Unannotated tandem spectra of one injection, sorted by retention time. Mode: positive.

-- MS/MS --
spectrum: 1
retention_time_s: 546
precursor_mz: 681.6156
m/z        相対強度
95.084     30.76
107.085    19.08
109.100    34.94
121.100    47.63
123.116    20.96
133.100    24.77
135.116    49.58
137.131    13.61
147.116    22.03
149.132    23.28
161.132    21.36
163.148    13.06
175.148    25.56
177.163    13.12
189.163    16.21
191.179    19.86
205.194    18.98
287.274    57.13
288.276    12.57
305.284    41.50
323.294    100.00
324.298    20.17

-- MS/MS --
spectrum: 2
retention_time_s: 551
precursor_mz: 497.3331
m/z        相対強度
98.980     13.13
107.086    5.26
111.112    4.80
123.082    4.74
137.133    4.97
155.011    100.00
165.096    4.57
173.022    10.24
183.028    4.51
184.073    33.96
187.115    6.25
193.111    5.03
226.916    6.36
229.016    4.45
229.052    5.26
230.055    4.97
495.308    8.44

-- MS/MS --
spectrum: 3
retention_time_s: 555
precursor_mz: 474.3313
m/z        相対強度
132.045    3.05
134.059    4.72
153.041    5.46
160.037    13.39
178.049    57.28
179.050    5.37
196.061    100.00
197.061    8.40

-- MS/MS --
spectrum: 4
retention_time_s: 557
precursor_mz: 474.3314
m/z        相対強度
132.045    5.57
134.059    6.55
153.042    6.07
160.038    11.50
178.050    57.52
179.053    5.91
196.061    100.00
197.063    9.39

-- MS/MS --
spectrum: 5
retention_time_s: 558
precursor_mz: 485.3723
m/z        相対強度
91.045     5.49
135.117    5.89
316.298    14.03
321.279    100.00
322.281    25.00
342.319    5.36

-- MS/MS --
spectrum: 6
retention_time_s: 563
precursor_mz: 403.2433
m/z        相対強度
111.007    15.44
115.965    10.46
117.958    14.39
121.953    7.62
129.018    100.00
130.019    7.93
133.972    6.64
139.001    69.48
148.960    12.55
151.983    10.58
157.015    25.02
185.080    43.85
186.083    8.00
204.974    7.44
247.932    8.98
254.925    11.32
290.946    7.20
311.945    8.36
353.956    7.75
357.241    7.81
374.977    8.24
395.966    7.56

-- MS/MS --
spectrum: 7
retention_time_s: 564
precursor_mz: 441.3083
m/z        相対強度
97.063     29.27
98.973     67.05
116.985    30.02
158.995    50.00
165.091    100.00
193.099    42.97
275.171    30.02
293.181    60.40
333.208    47.44
335.190    69.65
351.222    47.44
376.213    32.60
393.236    47.44

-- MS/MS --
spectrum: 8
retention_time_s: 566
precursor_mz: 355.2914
m/z        相対強度
77.038     8.25
81.069     37.30
91.053     24.21
93.070     50.15
95.085     100.00
96.085     14.69
105.069    31.74
107.085    52.98
109.100    32.45
119.084    26.29
121.100    63.04
123.116    8.20
133.073    9.02
133.101    44.17
135.116    38.89
147.116    29.59
149.131    13.48
161.131    19.31
175.149    10.45
203.181    11.00
259.239    22.55
353.358    16.11

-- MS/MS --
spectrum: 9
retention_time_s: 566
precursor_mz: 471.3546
m/z        相対強度
100.074    41.17
122.101    8.23
152.109    8.23
171.159    7.92
173.060    23.87
196.058    15.53
213.085    15.63
216.110    9.69
243.054    9.38
321.278    100.00
322.278    42.62
356.331    16.46
357.338    9.17

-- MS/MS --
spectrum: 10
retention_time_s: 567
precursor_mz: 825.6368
m/z        相対強度
376.321    4.49
377.265    6.40
469.328    4.63
470.337    10.21
471.343    100.00
472.348    30.35
473.349    4.02

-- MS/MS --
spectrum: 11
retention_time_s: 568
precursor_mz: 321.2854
m/z        相対強度
79.052     10.00
81.068     17.13
91.053     61.08
93.068     55.86
95.049     14.05
95.084     100.00
96.089     8.76
97.064     10.63
105.068    50.24
107.084    47.66
109.100    43.85
113.058    25.59
117.070    20.58
119.084    41.36
121.100    34.84
123.116    17.46
131.085    29.88
133.101    32.98
135.117    20.96
145.101    18.09
147.115    13.96
159.119    10.16

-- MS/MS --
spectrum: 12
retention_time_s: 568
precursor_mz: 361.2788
m/z        相対強度
91.050     9.54
93.068     12.58
95.089     17.90
96.090     11.28
98.885     8.35
98.974     100.00
105.063    8.14
110.946    9.11
116.985    35.25
118.985    8.03
119.090    11.39
142.985    11.93
149.130    13.01
168.125    11.28
177.116    9.87
189.121    13.23
191.122    8.35
192.913    8.57
198.128    20.28
321.198    8.14
335.228    11.39
336.229    12.25

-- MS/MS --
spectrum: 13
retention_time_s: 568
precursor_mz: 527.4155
m/z        相対強度
98.974     18.68
109.100    6.79
116.985    8.89
134.996    5.37
163.146    4.89
184.072    5.45
189.122    94.09
198.127    100.00
199.129    7.35
207.131    3.74
321.279    6.51
335.229    8.53
358.263    59.86
358.766    23.28
359.264    9.44
377.236    50.68
378.239    10.73
379.240    4.54

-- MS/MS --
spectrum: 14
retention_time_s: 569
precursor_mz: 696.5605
m/z        相対強度
189.122    16.21
198.128    33.72
358.263    83.25
358.765    37.74
359.266    10.31
361.271    100.00
362.275    8.75
377.236    8.32

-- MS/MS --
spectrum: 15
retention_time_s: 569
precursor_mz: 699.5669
m/z        相対強度
189.121    5.59
198.128    10.19
358.263    24.21
358.765    13.83
359.266    4.25
361.271    100.00
362.274    22.25
377.237    3.01

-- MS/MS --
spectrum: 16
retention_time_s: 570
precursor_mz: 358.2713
m/z        相対強度
88.076     9.42
91.053     13.67
93.072     16.03
95.083     28.56
97.101     11.00
98.973     100.00
105.070    21.00
107.081    12.08
109.100    41.21
116.985    77.05
121.101    17.18
123.118    14.50
134.995    38.62
135.114    19.40
147.116    11.45
149.134    18.70
153.005    15.53
159.115    12.72
189.122    57.42
198.126    31.42
321.281    17.18
335.226    23.60

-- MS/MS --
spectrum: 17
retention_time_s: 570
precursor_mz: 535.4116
m/z        相対強度
95.085     24.85
98.973     22.47
104.106    15.38
109.099    17.08
113.058    20.59
134.996    15.76
148.977    16.64
167.021    18.46
183.028    14.12
187.024    22.97
189.121    72.95
198.127    100.00
241.036    20.78
263.232    18.20
283.087    16.20
321.276    39.04
322.285    20.34
335.222    14.06
358.260    28.37
377.238    60.84
393.209    21.85
395.215    24.93

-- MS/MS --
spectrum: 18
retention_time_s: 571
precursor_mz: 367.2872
m/z        相対強度
93.070     18.18
98.975     31.64
105.069    15.00
109.101    15.00
123.119    11.10
131.000    27.12
134.996    12.99
149.012    35.79
153.986    8.72
159.121    8.97
169.012    13.48
171.030    12.74
174.967    10.18
183.035    8.72
185.032    10.55
189.018    10.97
189.122    20.91
191.024    13.29
203.019    16.47
241.037    8.91
337.202    27.56
367.285    100.00

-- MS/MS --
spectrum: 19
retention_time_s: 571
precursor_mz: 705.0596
m/z        相対強度
135.115    6.18
184.071    6.35
189.122    23.43
198.128    39.11
321.277    22.74
322.285    7.81
358.263    100.00
358.767    29.52
359.273    13.15
361.270    32.32
362.275    22.38
363.284    17.30
366.261    8.91
367.281    97.27
368.245    6.13
368.284    23.60
377.237    26.03
378.239    8.91
393.209    24.84
395.207    16.41
396.218    7.38
397.204    6.85

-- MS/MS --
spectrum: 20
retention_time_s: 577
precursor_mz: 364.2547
m/z        相対強度
80.049     5.43
95.084     6.19
105.068    7.29
107.084    9.77
108.044    30.62
109.104    7.29
110.057    12.59
119.083    6.46
136.038    100.00
137.040    6.26
154.050    18.36
201.159    6.67
203.167    5.71
209.188    7.43
211.041    5.64
211.206    9.91
285.257    6.26
339.215    9.28
346.239    23.94

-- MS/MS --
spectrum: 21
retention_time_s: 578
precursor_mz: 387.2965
m/z        相対強度
119.089    9.12
151.073    28.27
163.110    6.82
173.093    9.64
174.102    6.10
175.110    20.01
176.084    14.04
177.092    31.76
178.096    5.91
189.126    9.19
190.101    7.15
191.063    6.23
191.106    100.00
192.110    16.47
193.110    6.70
196.065    6.17
203.024    5.97
205.121    33.08
206.129    7.02
219.140    6.23
311.178    7.15
329.195    12.60

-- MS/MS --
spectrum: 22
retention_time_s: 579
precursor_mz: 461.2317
m/z        相対強度
95.086     10.16
149.095    5.97
163.024    10.10
165.064    7.31
165.089    100.00
166.097    6.16
185.012    6.86
189.005    15.50
191.005    6.04
191.105    5.91
195.073    7.31
203.019    24.33
205.120    6.54
217.037    19.57
263.061    11.94
277.073    8.64
309.140    8.51
311.146    6.48
312.152    6.41
327.158    10.61
403.273    6.73
426.346    8.39

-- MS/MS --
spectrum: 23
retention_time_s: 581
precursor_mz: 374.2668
m/z        相対強度
95.084     3.31
119.084    3.61
131.000    12.62
133.099    3.22
135.120    4.04
149.013    17.96
149.132    3.25
167.019    15.08
175.148    3.29
223.046    3.54
263.237    3.29
319.195    22.03
320.197    5.09
337.205    100.00
338.207    22.61
341.201    3.72
355.213    7.80
356.222    3.86

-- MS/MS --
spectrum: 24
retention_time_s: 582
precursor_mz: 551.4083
m/z        相対強度
109.101    3.58
131.000    13.13
133.099    3.84
149.011    19.75
167.022    19.56
175.146    3.47
197.118    16.78
223.048    3.89
243.145    5.54
245.226    4.65
263.234    13.72
319.193    22.58
320.197    4.06
335.167    3.72
337.204    100.00
337.272    5.29
338.206    17.64
341.197    4.34
355.213    7.69
374.256    8.40
374.756    5.92
393.229    10.02

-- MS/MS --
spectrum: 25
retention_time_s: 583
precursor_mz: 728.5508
m/z        相対強度
197.120    11.49
206.127    4.78
243.143    5.06
263.237    3.88
337.204    17.90
337.274    5.09
338.209    3.56
374.259    46.68
374.760    19.53
375.257    11.28
377.266    100.00
378.269    11.00
393.232    4.61

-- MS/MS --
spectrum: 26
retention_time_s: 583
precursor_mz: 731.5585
m/z        相対強度
197.120    3.70
337.206    6.83
374.258    11.98
374.760    7.47
375.254    4.85
377.266    100.00
378.270    21.94
379.274    3.18

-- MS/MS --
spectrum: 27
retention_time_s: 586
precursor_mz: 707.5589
m/z        相対強度
184.073    5.83
340.289    3.30
353.265    25.78
354.266    8.94
375.250    100.00
376.255    18.74
377.265    42.82
378.267    11.61
536.541    3.20
622.037    3.04

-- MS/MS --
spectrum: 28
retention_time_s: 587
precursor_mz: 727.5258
m/z        相対強度
375.251    100.00
376.255    18.57
377.264    13.33

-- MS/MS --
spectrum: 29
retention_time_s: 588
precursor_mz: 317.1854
m/z        相対強度
93.069     54.39
95.082     44.60
98.977     39.22
109.101    53.41
110.969    50.99
111.980    40.18
128.985    100.00
131.084    46.57
147.124    40.18
165.010    51.97
173.052    67.62
179.021    38.72
187.065    64.71
197.047    54.89
203.060    58.84
205.044    40.18
227.090    42.15
239.054    55.87
245.103    65.70
261.122    41.16
279.130    66.63
297.207    60.27

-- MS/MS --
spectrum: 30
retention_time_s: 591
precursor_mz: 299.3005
m/z        相対強度
79.048     4.53
81.068     19.13
91.051     4.36
93.070     9.36
95.055     3.65
95.085     100.00
96.090     9.86
97.101     6.25
109.100    39.26
110.104    8.89
123.116    6.41
222.883    4.28
223.865    3.19
251.914    3.69
255.155    3.15

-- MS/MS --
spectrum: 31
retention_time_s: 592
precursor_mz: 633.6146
m/z        相対強度
81.067     10.19
85.099     8.78
95.085     100.00
96.090     7.25
97.100     63.92
109.100    96.78
110.102    17.33
111.115    17.44
123.115    48.66
125.131    22.94
137.132    32.15
151.147    28.27
165.165    10.63
207.212    10.96
227.240    7.25
263.273    38.87
264.278    14.33
281.285    52.88
282.285    21.69
299.294    21.96
317.175    9.10
335.190    17.71

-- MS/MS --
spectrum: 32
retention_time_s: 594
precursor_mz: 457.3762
m/z        相対強度
95.086     4.22
107.084    8.27
109.104    3.91
133.101    12.38
135.115    7.79
147.115    8.90
149.128    4.85
153.089    4.45
161.125    3.91
189.164    26.32
190.160    6.48
191.179    63.82
192.185    6.48
201.160    3.96
203.179    100.00
204.182    17.94
205.188    4.93
207.178    4.14
217.192    7.67
231.215    6.53
249.183    7.07
439.356    4.65

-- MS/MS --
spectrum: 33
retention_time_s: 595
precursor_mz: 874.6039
m/z        相対強度
126.022    5.54
201.166    5.19
208.065    6.45
321.260    4.16
339.271    10.79
340.259    3.20
354.175    3.14
357.281    9.97
382.199    3.40
417.105    3.14
464.283    100.00
465.285    36.11
466.284    8.03
467.284    5.07
820.540    4.28
820.579    4.14

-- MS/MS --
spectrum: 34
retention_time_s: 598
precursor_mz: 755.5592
m/z        相対強度
374.305    11.87
375.249    100.00
376.253    26.93
377.261    3.62
401.266    7.08
403.281    62.99
404.283    12.23

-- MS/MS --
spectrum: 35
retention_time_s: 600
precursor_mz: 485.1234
m/z        相対強度
88.067     31.51
91.051     30.04
114.091    100.00
157.069    28.58
185.155    32.24
189.024    36.25
223.062    34.79
225.039    89.35
226.049    53.10
227.043    92.68
299.056    34.42
301.058    97.40
302.067    32.61
321.266    30.78
345.176    33.71
356.330    40.28
373.096    28.58

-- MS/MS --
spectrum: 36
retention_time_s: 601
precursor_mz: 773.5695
m/z        相対強度
283.234    3.18
333.251    4.01
343.254    4.37
393.262    95.26
394.264    26.76
401.254    7.61
403.282    100.00
404.282    30.25
405.291    3.95
434.217    3.15

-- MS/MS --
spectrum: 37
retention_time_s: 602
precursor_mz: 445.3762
m/z        相対強度
137.095    6.19
165.090    100.00
166.093    13.99
167.055    3.00
177.090    5.05
189.089    3.32
191.106    3.57
203.107    17.08

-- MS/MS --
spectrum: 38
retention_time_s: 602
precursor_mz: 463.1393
m/z        相対強度
165.089    9.05
167.055    7.43
203.106    16.10
207.032    8.58
223.064    43.75
224.064    8.11
225.042    100.00
226.042    17.08
227.037    10.21
281.050    14.61
282.050    3.70
283.030    9.22
284.029    3.86
285.009    15.38
286.008    3.69
299.061    93.55
300.063    28.22
301.059    10.86
355.071    6.45

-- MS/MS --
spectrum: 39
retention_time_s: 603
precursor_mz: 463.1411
m/z        相対強度
149.095    8.09
165.090    22.73
167.056    4.74
203.107    32.89
204.107    5.69
207.034    7.39
223.063    52.29
224.065    9.40
225.043    100.00
226.043    24.57
227.042    9.91
229.121    5.29
266.998    7.46
281.051    14.48
283.033    8.78
284.031    4.47
285.006    12.13
299.061    80.52
300.060    23.06
301.058    13.42
355.062    7.85
444.363    4.69

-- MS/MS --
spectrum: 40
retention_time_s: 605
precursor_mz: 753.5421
m/z        相対強度
375.251    100.00
376.255    21.22
377.257    5.18
401.198    3.64
401.269    89.65
402.269    30.81
403.279    6.76
404.282    3.18

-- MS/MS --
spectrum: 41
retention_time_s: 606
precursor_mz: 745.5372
m/z        相対強度
125.020    3.96
375.250    100.00
376.255    21.36
377.255    4.36
393.261    80.47
394.266    19.96
395.268    5.01

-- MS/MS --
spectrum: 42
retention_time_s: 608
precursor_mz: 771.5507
m/z        相対強度
333.243    3.85
393.260    100.00
394.263    19.65
401.266    26.20
402.271    7.15
403.283    52.54
404.284    12.17

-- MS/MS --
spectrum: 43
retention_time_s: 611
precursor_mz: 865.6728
m/z        相対強度
321.276    10.51
379.286    4.87
403.279    26.32
404.282    14.33
457.166    5.58
483.344    18.49
484.309    7.10
484.349    27.37
485.361    100.00
486.364    24.84
584.049    4.82

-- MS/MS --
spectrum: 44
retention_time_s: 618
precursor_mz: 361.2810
m/z        相対強度
81.032     7.43
91.052     12.37
93.069     8.95
95.048     100.00
95.084     13.53
96.051     10.41
105.067    14.45
107.048    29.93
107.082    9.05
109.098    7.04
117.071    7.31
121.063    13.10
121.100    8.61
129.068    9.11
131.084    18.18
133.102    8.64
135.080    11.30
135.117    7.95
143.085    7.34
145.100    7.04
157.098    7.79
205.159    10.74

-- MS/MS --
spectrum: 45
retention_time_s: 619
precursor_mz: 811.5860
m/z        相対強度
184.074    3.39
401.267    16.99
402.271    5.94
433.292    100.00
434.296    23.52

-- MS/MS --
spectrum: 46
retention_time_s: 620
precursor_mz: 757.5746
m/z        相対強度
379.281    24.01
380.289    5.70
401.266    100.00
402.267    25.63
403.272    5.43

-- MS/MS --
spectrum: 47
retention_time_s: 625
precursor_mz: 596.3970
m/z        相対強度
95.049     18.82
113.059    63.43
149.131    17.69
173.010    17.24
183.031    16.96
187.026    29.83
195.030    16.16
197.024    16.17
197.042    16.63
205.159    16.85
207.031    17.83
235.063    19.82
235.099    19.91
237.081    16.71
301.251    100.00
302.257    18.49
319.263    20.69
333.171    78.61
334.178    28.74
335.169    31.47
373.182    29.88
435.204    32.69

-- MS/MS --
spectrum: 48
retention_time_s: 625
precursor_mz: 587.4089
m/z        相対強度
107.084    8.09
113.059    33.23
188.114    9.14
209.121    85.89
218.125    88.33
219.016    17.55
219.130    7.62
220.122    6.90
301.251    11.52
333.172    8.20
333.206    12.18
357.209    18.96
361.203    13.72
375.220    100.00
376.225    22.28
398.259    37.74
398.763    21.57
399.221    16.25
400.232    7.71
417.231    23.23
418.233    8.34
558.010    9.77

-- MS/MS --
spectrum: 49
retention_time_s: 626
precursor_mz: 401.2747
m/z        相対強度
95.047     20.02
98.972     9.39
107.084    9.14
113.059    100.00
114.061    12.22
121.099    8.86
122.103    8.34
125.020    55.54
131.088    8.86
133.101    16.99
134.996    8.21
135.116    7.77
147.117    19.42
299.237    15.50
319.264    13.07
333.211    7.69
334.223    7.73
341.243    10.64
357.211    15.34
361.209    10.44
375.217    25.94
376.225    15.14

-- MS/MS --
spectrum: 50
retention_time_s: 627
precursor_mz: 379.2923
m/z        相対強度
91.053     12.06
93.069     12.76
95.048     56.74
95.084     10.77
105.069    12.50
107.048    8.22
107.084    7.91
109.100    5.75
113.059    100.00
114.062    5.81
117.069    6.34
119.085    7.80
121.100    15.41
131.084    13.32
133.100    6.40
135.116    14.38
136.038    7.56
143.085    6.17
145.100    7.39
147.116    5.91
159.116    5.95
219.210    6.77

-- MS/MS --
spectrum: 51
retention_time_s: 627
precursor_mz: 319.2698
m/z        相対強度
91.052     11.96
93.069     9.96
95.048     54.54
105.070    20.74
113.058    100.00
114.063    9.35
119.084    7.09
121.100    7.09
129.065    6.70
131.083    7.80
133.098    13.60
139.073    9.99
143.085    9.61
145.098    6.48
159.117    7.19
161.131    6.46
173.131    6.95
175.147    5.22
181.122    5.22
187.148    5.90
223.171    6.44
245.233    5.71

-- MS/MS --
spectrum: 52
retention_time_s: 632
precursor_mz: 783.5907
m/z        相対強度
184.074    5.87
401.265    90.19
402.269    24.66
403.277    3.69
405.297    100.00
406.298    6.66

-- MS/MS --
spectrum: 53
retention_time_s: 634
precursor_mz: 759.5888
m/z        相対強度
184.073    4.49
377.266    100.00
378.270    26.56
379.277    4.12
405.296    82.42
406.301    20.47

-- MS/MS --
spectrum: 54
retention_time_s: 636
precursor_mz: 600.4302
m/z        相対強度
119.084    20.97
145.102    26.66
151.076    28.71
157.099    43.77
165.090    40.21
171.117    23.99
183.116    24.49
185.131    21.97
189.125    22.36
197.132    21.69
199.144    20.41
203.143    28.44
209.131    26.22
213.128    20.41
221.153    100.00
222.157    20.02
233.150    26.32
285.185    18.02
286.192    19.47
303.196    33.52
352.238    46.41
365.254    20.75

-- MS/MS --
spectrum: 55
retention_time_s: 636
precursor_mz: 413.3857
m/z        相対強度
93.069     4.22
105.068    5.47
121.099    7.42
149.096    100.00
150.100    10.00
157.018    3.20
161.093    3.20
174.102    6.63
175.114    21.53
176.120    3.60
189.006    3.20
189.127    90.72
190.123    9.28
197.047    5.75
202.136    3.50
203.141    10.99
313.197    7.28
331.214    5.88

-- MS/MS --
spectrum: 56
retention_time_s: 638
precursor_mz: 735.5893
m/z        相対強度
377.266    38.31
378.271    7.74
379.282    100.00
380.286    26.51

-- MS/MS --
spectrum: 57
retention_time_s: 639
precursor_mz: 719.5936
m/z        相対強度
223.028    4.17
229.036    4.44
263.062    3.15
361.166    7.39
363.222    3.74
363.287    100.00
364.290    26.44
377.265    24.51
378.269    11.47
379.278    27.81
380.273    3.03

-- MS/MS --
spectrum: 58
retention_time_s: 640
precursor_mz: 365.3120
m/z        相対強度
77.037     12.32
79.052     20.90
81.068     34.52
91.051     51.32
93.069     87.30
95.086     78.32
105.068    52.15
107.085    62.74
109.098    72.56
119.086    36.60
121.100    100.00
123.115    19.59
133.102    32.71
135.114    70.65
147.117    28.47
149.131    20.31
161.132    14.40
163.144    10.74
175.149    21.62
189.162    11.67
287.270    15.06
305.287    13.68

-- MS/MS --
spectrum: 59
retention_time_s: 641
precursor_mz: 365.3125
m/z        相対強度
79.053     15.00
81.069     34.59
91.053     47.07
93.068     65.53
95.084     100.00
105.068    39.48
107.085    67.43
109.100    59.38
119.084    41.06
121.100    80.03
122.101    10.17
123.115    18.60
133.100    33.89
135.116    64.55
137.132    11.52
147.116    33.62
149.132    22.51
161.132    20.03
163.149    12.87
175.149    13.84
189.161    11.57
205.195    10.33

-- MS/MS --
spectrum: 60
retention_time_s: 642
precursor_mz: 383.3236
m/z        相対強度
81.069     21.02
91.053     38.28
93.069     58.54
95.084     100.00
105.068    42.72
107.085    66.99
109.100    70.26
119.085    38.70
121.100    94.09
122.104    11.53
123.116    21.72
133.100    47.19
135.116    67.72
147.116    44.53
149.132    26.25
161.131    21.33
163.148    13.35
175.148    22.57
189.165    10.75
191.180    10.55
205.195    11.52
305.281    10.80

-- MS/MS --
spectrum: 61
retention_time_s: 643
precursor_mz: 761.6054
m/z        相対強度
377.266    17.18
378.267    4.86
379.281    45.83
380.284    11.79
405.296    100.00
406.300    29.98
407.303    3.64

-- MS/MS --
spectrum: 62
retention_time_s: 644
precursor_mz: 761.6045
m/z        相対強度
184.074    7.54
377.266    82.47
378.270    17.82
379.281    34.30
380.285    7.61
401.265    4.52
402.271    6.52
405.297    100.00
406.301    28.64

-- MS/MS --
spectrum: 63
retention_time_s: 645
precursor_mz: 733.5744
m/z        相対強度
377.266    100.00
378.269    25.76
379.280    20.90
380.281    3.07

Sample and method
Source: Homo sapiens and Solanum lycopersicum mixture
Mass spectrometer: maXis
Serum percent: 75
Extract: 70/30 methanol/water, SPE Oasis HLB
Material: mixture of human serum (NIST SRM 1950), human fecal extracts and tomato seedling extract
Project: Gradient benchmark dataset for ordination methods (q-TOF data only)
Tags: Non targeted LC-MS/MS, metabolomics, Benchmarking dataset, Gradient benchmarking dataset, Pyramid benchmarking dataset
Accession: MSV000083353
